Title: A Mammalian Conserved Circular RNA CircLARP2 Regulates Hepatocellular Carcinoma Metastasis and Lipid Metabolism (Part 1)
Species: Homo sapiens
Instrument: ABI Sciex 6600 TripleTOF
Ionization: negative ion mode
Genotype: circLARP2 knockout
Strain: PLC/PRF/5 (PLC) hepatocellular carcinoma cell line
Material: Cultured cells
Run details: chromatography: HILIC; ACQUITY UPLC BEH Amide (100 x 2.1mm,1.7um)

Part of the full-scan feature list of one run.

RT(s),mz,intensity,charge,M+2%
976,1217.791,1.0e5,1,28
976,256.956,9.9e4,-,-
977,1039.846,6.5e5,1,21
977,1499.999,4.1e5,1,-
977,946.751,1.1e5,1,-
978,1459.969,3.9e5,1,-
978,1065.862,1.9e5,1,26
978,972.768,1.5e5,1,-
980,1395.935,1.1e6,1,-
980,1557.926,2.5e5,1,50
980,1463.922,2.2e5,1,-
980,1479.909,2.0e5,1,-
980,1369.919,1.8e5,1,-
980,777.664,1.0e5,1,-
980,1321.920,9.6e4,1,60
981,1347.937,1.1e6,1,37
981,1489.937,9.4e5,1,43
981,1483.919,4.5e5,1,46
981,1551.907,2.1e5,1,34
981,1506.925,1.5e5,1,-
981,1457.913,1.4e5,1,-
981,1498.881,1.3e5,-,-
983,751.648,2.2e5,1,-
984,820.743,2.5e5,1,-
984,862.686,1.9e5,1,-
984,699.481,1.2e5,2,-
984,1466.011,1.1e5,-,-
985,1477.002,7.1e5,-,-
985,712.489,9.6e4,2,-
986,846.759,1.1e5,-,-
987,1509.937,3.5e5,1,51
987,708.689,2.4e5,1,-
987,1577.924,1.3e5,-,-
987,1465.925,1.2e5,-,-
988,1515.954,6.6e5,1,-
988,1583.943,1.8e5,1,-
989,1518.963,1.3e5,-,-
990,1535.951,1.8e5,1,52
990,1027.845,1.8e5,1,-
990,1015.845,1.7e5,1,34
990,1578.926,1.3e5,-,-
990,1531.932,1.3e5,1,-
992,248.973,1.0e6,-,-
992,1541.970,3.9e5,1,48
992,750.700,1.6e5,1,-
992,229.938,1.1e5,-,-
992,1609.959,1.1e5,1,57
992,1054.864,1.1e5,-,-
992,1053.863,1.0e5,-,-
993,1361.953,3.4e5,1,41
994,1409.950,4.3e5,1,-
995,1503.942,4.2e5,1,43
995,1500.002,2.7e5,1,-
995,1497.936,1.6e5,1,-
995,220.147,9.8e4,-,-
996,1571.940,1.8e5,1,42
996,1520.938,1.2e5,1,45
997,1461.982,1.2e6,1,47
997,820.743,2.5e5,1,-
997,1086.835,9.9e4,1,-
997,1597.960,9.7e4,1,-
998,242.944,6.6e5,1,-
998,248.961,6.5e5,-,-
998,316.949,4.2e5,1,-
998,310.932,3.6e5,-,-
998,1529.966,3.0e5,1,42
998,378.919,2.1e5,-,-
998,822.758,2.0e5,1,-
998,384.936,1.7e5,-,-
998,306.920,1.1e5,-,-
998,238.932,9.9e4,-,-
999,846.758,3.1e5,1,-
999,1488.001,1.3e5,1,-
1000,1466.023,6.2e5,1,39
1000,848.774,5.0e5,1,15
1000,1505.035,1.2e5,1,-
1001,1491.950,3.3e5,-,-
1001,1508.941,1.5e5,-,-
1001,1493.963,1.5e5,-,-
1001,1579.938,1.3e5,1,-
1001,390.871,1.0e5,1,-
1002,1093.893,6.3e5,1,-
1002,1349.953,3.1e5,1,36
1002,1485.941,1.6e5,1,47
1002,1135.865,1.3e5,1,-
1003,1067.877,8.4e5,1,25
1003,1041.861,3.5e5,1,27
1003,1119.909,1.9e5,1,-
1003,1526.917,1.2e5,1,60
1004,1511.951,3.7e5,1,52
1004,1465.942,1.2e5,-,-
1006,1517.969,7.5e5,1,46
1006,1492.957,2.5e5,-,-
1008,1537.966,2.1e5,1,56
1008,1466.947,1.3e5,-,-
1009,1543.985,5.3e5,1,50
1009,1585.959,1.8e5,1,-
1009,1605.956,1.1e5,1,-
1009,902.652,1.0e5,1,-
1010,1533.947,1.6e5,1,-
1010,1611.975,1.5e5,1,-
1010,1560.962,1.2e5,-,-
1011,1502.015,2.9e5,1,60
1011,232.931,1.9e5,1,-
1011,822.759,1.6e5,1,-
1012,1389.984,7.6e5,1,39
1012,848.774,2.3e5,1,-
1013,1437.982,5.3e5,1,-
1013,1411.968,2.1e5,-,-
1013,779.680,1.5e5,1,-
1014,1463.998,1.1e6,1,47
1014,1107.909,3.0e5,1,34
1014,1531.985,2.5e5,1,48
1015,1081.893,4.8e5,1,25
1015,1055.878,1.8e5,1,32
1015,1505.957,1.2e5,1,-
1015,1599.977,1.0e5,1,-
1015,1149.880,9.7e4,1,44
1015,257.820,9.6e4,-,-
1016,1468.034,7.4e5,1,46
1016,1490.021,1.6e5,1,37
1016,446.907,1.0e5,-,-
1017,384.937,2.8e5,-,-
1017,306.920,1.9e5,-,-
1018,1388.008,1.2e5,1,-
1020,1536.972,1.2e5,-,-
1020,1510.956,1.2e5,-,-
1020,1587.972,1.1e5,1,-
1021,1519.985,4.1e5,1,37
1021,1493.968,4.0e5,1,44
1021,1561.963,1.4e5,1,63
1021,1539.983,1.3e5,1,72
1021,1487.953,1.1e5,1,-
1021,1613.991,1.1e5,1,-
1022,848.774,5.8e5,1,-
1022,1377.983,3.9e5,1,41
1022,1514.978,1.2e5,-,-
1023,727.514,2.6e5,2,-
1023,874.790,2.5e5,1,-
1023,714.505,2.0e5,2,-
1023,701.497,1.1e5,2,-
1024,1482.044,7.4e5,1,40
1024,1546.001,4.4e5,1,45
1024,1189.912,2.7e5,1,36
1025,1163.896,5.5e5,1,34
1025,1085.878,1.3e5,1,58
1025,1505.034,1.2e5,1,-
1025,1112.900,1.0e5,1,-
1025,1035.888,9.8e4,1,-
1026,1137.880,2.3e5,1,29
1026,1231.883,1.8e5,1,35
1029,1418.016,7.9e5,1,40
1029,1445.035,6.6e5,1,14
1029,1467.020,2.1e5,-,-
1029,446.907,1.4e5,-,-
1030,1470.048,4.6e5,1,40
1030,306.920,2.8e5,-,-
1030,374.908,1.4e5,-,-
1030,332.923,1.3e5,-,-
1030,1492.038,1.1e5,1,-
1030,232.915,1.1e5,-,-
1031,310.932,6.0e5,1,-
1031,384.937,4.5e5,-,-
1031,378.920,4.2e5,1,-
1031,238.932,3.1e5,-,-
1031,452.925,2.4e5,-,-
1031,299.920,1.4e5,-,-
1031,300.903,1.3e5,-,-
1031,439.890,1.2e5,-,-
1031,368.891,1.1e5,-,-
1031,520.912,1.1e5,-,-
1031,400.911,9.6e4,-,-
1033,304.915,2.0e5,-,-
1033,1177.913,1.6e5,1,-
1033,1135.940,1.3e5,1,-
1033,218.983,1.1e5,-,-
1034,1109.925,7.7e5,1,28
1034,850.790,1.3e5,1,-
1035,1083.909,4.3e5,1,26
1035,865.709,1.6e5,1,49
1036,875.738,9.9e5,1,21
1036,849.722,3.4e5,1,18
1036,256.956,2.0e5,-,-
1037,901.754,7.8e5,1,21
1038,1433.034,5.8e5,1,20
1038,1484.063,2.9e5,1,43
1039,927.770,2.7e5,1,-
1039,1460.054,2.7e5,1,10
1039,891.725,1.4e5,1,-
1041,1149.956,1.3e5,1,33
1041,928.837,1.0e5,1,-
1042,1191.928,5.1e5,1,32
1042,306.920,1.6e5,-,-
1042,1259.915,1.4e5,1,35
1042,1113.910,1.4e5,1,79
1042,323.221,1.4e5,1,-
1042,351.253,1.3e5,1,-
1042,1233.899,1.2e5,1,-
1042,303.914,1.2e5,-,-
1042,902.821,1.1e5,1,-
1043,1165.912,4.5e5,1,28
1043,1087.895,1.1e5,1,59
1043,297.154,9.6e4,-,-
1045,242.944,1.1e6,-,-
1045,1037.903,1.0e5,1,26
1046,889.754,4.2e5,1,17
1046,915.769,3.1e5,1,26
1046,933.759,2.2e5,1,-
1046,226.967,2.1e5,-,-
1046,1132.872,1.9e5,1,-
1046,863.738,1.6e5,1,19
1046,953.785,1.1e5,1,-
1046,907.743,9.7e4,1,-
1047,249.979,7.7e5,-,-
1047,230.956,1.3e5,-,-
1047,294.954,1.2e5,-,-
1048,336.943,9.9e4,1,-
1049,452.924,2.7e5,1,-
1050,384.937,4.6e5,1,-
1050,930.853,3.7e5,1,-
1050,956.869,3.3e5,1,-
1050,1137.956,2.2e5,1,29
1050,233.931,1.4e5,-,-
1050,332.923,1.2e5,-,-
1050,362.942,1.1e5,-,-
1050,1134.884,1.1e5,1,-
1051,1111.940,4.7e5,1,32
1051,904.837,1.9e5,1,-
1051,935.774,1.7e5,1,-
1052,920.760,1.3e5,1,36
1053,919.757,1.3e5,-,-
1053,894.744,1.0e5,-,-
1055,877.753,7.0e5,1,21
1055,209.927,1.5e5,-,-
1055,285.909,1.1e5,-,-
1056,893.740,1.5e5,-,-
1059,930.853,3.2e5,1,-
1059,918.853,1.7e5,1,-
1059,944.869,1.3e5,-,-
1059,1151.972,1.1e5,1,30
1060,1125.956,8.2e5,1,31
1060,955.801,2.8e5,1,-
1060,904.837,1.6e5,1,-
1061,981.817,1.1e5,1,-
1061,1193.944,9.9e4,1,37
1062,917.785,4.1e5,1,18
1062,943.801,2.8e5,1,24
1062,891.769,1.4e5,1,19
1063,907.756,9.8e4,1,61
1064,323.222,1.4e5,1,-
1064,299.920,1.3e5,-,-
1064,351.253,1.2e5,1,-
1065,861.758,1.0e5,1,21
1066,958.884,4.9e5,1,24
1066,932.868,4.8e5,1,-
1067,1086.887,1.2e5,1,29
1070,957.816,8.1e5,1,26
1072,905.785,7.3e5,1,21
1072,879.765,1.3e5,-,-
1073,983.832,1.7e5,1,-
1074,958.884,3.6e5,1,-
1074,932.868,3.4e5,1,-
1074,960.899,3.4e5,1,-
1074,887.774,1.6e5,1,-
1075,861.758,1.1e5,1,-
1077,945.817,2.3e5,1,24
1077,971.832,1.6e5,1,22
1077,919.800,1.1e5,1,24
1079,889.790,5.9e5,1,20
1079,915.806,1.2e5,1,24
1080,863.774,6.0e5,1,18
1080,837.758,1.1e5,1,-
1080,853.745,1.1e5,1,61
1081,946.884,1.1e5,-,-
1082,323.222,1.5e5,-,-
1082,351.253,1.2e5,-,-
1084,985.848,5.1e5,1,24
1084,949.803,1.5e5,1,56
1084,976.823,1.4e5,1,29
1084,975.819,1.3e5,-,-
1085,959.832,6.7e5,1,22
1085,1011.864,1.5e5,1,29
1086,933.816,3.3e5,1,25
1086,962.911,1.1e5,1,-
1092,917.821,2.6e5,1,20
1092,943.837,1.1e5,1,-
1093,891.806,3.7e5,1,24
1093,881.777,1.1e5,1,50
1096,1013.879,4.0e5,1,26
1096,1003.851,1.5e5,1,64
1097,987.864,3.2e5,1,25
1097,977.835,1.3e5,1,63
1099,961.848,1.0e5,1,29
1105,919.837,1.2e5,1,21
1107,1041.911,2.1e5,1,26
1109,1015.896,2.9e5,1,30
1110,989.880,1.7e5,1,22
1110,1005.867,1.4e5,1,60
1113,333.940,1.2e5,-,-
1113,265.952,1.1e5,-,-
1118,1262.016,2.4e5,1,41
1121,1017.911,1.8e5,1,21
1121,1043.927,1.8e5,1,30
1134,283.265,2.3e5,-,-
1134,377.274,2.1e5,-,-
1134,255.234,2.1e5,-,-
1136,323.222,2.3e5,-,-
1138,361.165,1.3e5,-,-
1139,236.106,1.4e5,-,-
1139,1358.220,1.1e5,1,58
1146,351.253,1.7e5,-,-
1148,379.270,1.4e5,-,-
1150,1426.283,9.8e4,1,63
1157,265.149,2.6e5,-,-
1171,312.174,1.1e5,-,-
1180,325.186,5.4e5,-,-
1184,311.170,5.4e5,-,-
1193,339.201,3.7e5,-,-
1194,297.154,1.8e5,-,-
1198,326.189,1.1e5,1,-
1208,255.923,1.0e5,-,-
1215,288.860,1.2e5,-,-
1220,393.174,9.7e4,-,-
1226,379.158,9.8e4,-,-
1228,313.882,1.0e5,-,-
1236,227.895,1.2e5,-,-
1248,225.898,3.6e5,-,-
1249,239.950,1.2e5,-,-
1250,286.863,1.2e5,-,-
1251,205.840,2.1e5,-,-
1251,228.904,1.7e5,-,-
1253,230.901,1.2e5,-,-
1257,298.889,2.3e5,-,-
1258,323.911,2.1e5,-,-
1258,207.837,2.0e5,-,-
1263,299.920,4.0e5,-,-
1263,265.952,2.2e5,-,-
1263,357.879,1.6e5,1,41
1263,217.866,1.5e5,-,-
1264,296.892,3.5e5,-,-
1264,215.869,2.2e5,-,-
1264,366.876,1.5e5,-,-
1265,391.899,1.7e5,-,-
1265,232.932,9.9e4,-,-
1266,364.879,2.4e5,-,-
1266,225.000,9.9e4,-,-
1268,432.867,2.0e5,-,-
1268,425.867,1.2e5,-,-
1269,367.908,5.2e5,1,8
1269,333.940,4.6e5,-,-
1269,435.896,3.0e5,-,-
1269,500.855,2.7e5,-,-
1269,568.843,2.4e5,1,78
1269,292.988,1.9e5,-,-
1269,502.852,1.8e5,-,-
1269,434.864,1.6e5,-,-
1269,459.887,1.5e5,-,-
1269,303.915,1.3e5,-,-
1269,584.817,9.7e4,-,-
1270,374.908,1.0e6,1,32
1270,442.896,9.5e5,1,34
1270,238.932,7.7e5,1,38
1270,636.831,2.1e5,-,-
1270,322.895,1.9e5,-,-
1270,428.963,1.8e5,-,-
1270,390.883,1.7e5,-,-
1270,527.875,1.6e5,-,-
1270,595.863,1.5e5,-,-
1270,638.828,1.4e5,-,-
1270,460.868,1.0e5,-,-
1271,510.884,9.8e5,1,36
1271,578.872,9.6e5,-,-
1271,401.927,3.6e5,-,-
1271,469.916,3.4e5,-,-
1271,526.857,2.9e5,-,-
1271,730.822,2.9e5,-,-
1271,458.871,2.5e5,-,-
1271,360.976,2.2e5,-,-
1271,704.819,1.9e5,-,-
1271,496.952,1.8e5,-,-
1271,503.884,1.7e5,-,-
1271,564.939,1.4e5,-,-
1271,528.855,1.4e5,-,-
1271,596.843,1.3e5,-,-
1271,663.850,1.2e5,-,-
1271,706.817,1.2e5,-,-
1271,553.876,1.0e5,-,-
1271,652.805,9.8e4,-,-
1272,646.860,7.9e5,1,30
1272,594.845,3.5e5,-,-
1272,798.810,3.1e5,1,-
1272,537.905,3.1e5,-,-
1272,662.833,3.0e5,-,-
1272,580.869,2.9e5,-,-
1272,673.879,2.1e5,-,-
1272,646.942,1.7e5,-,-
1272,840.794,1.5e5,-,-
1272,543.876,1.5e5,1,-
1272,772.807,1.5e5,-,-
1272,560.905,1.4e5,-,-
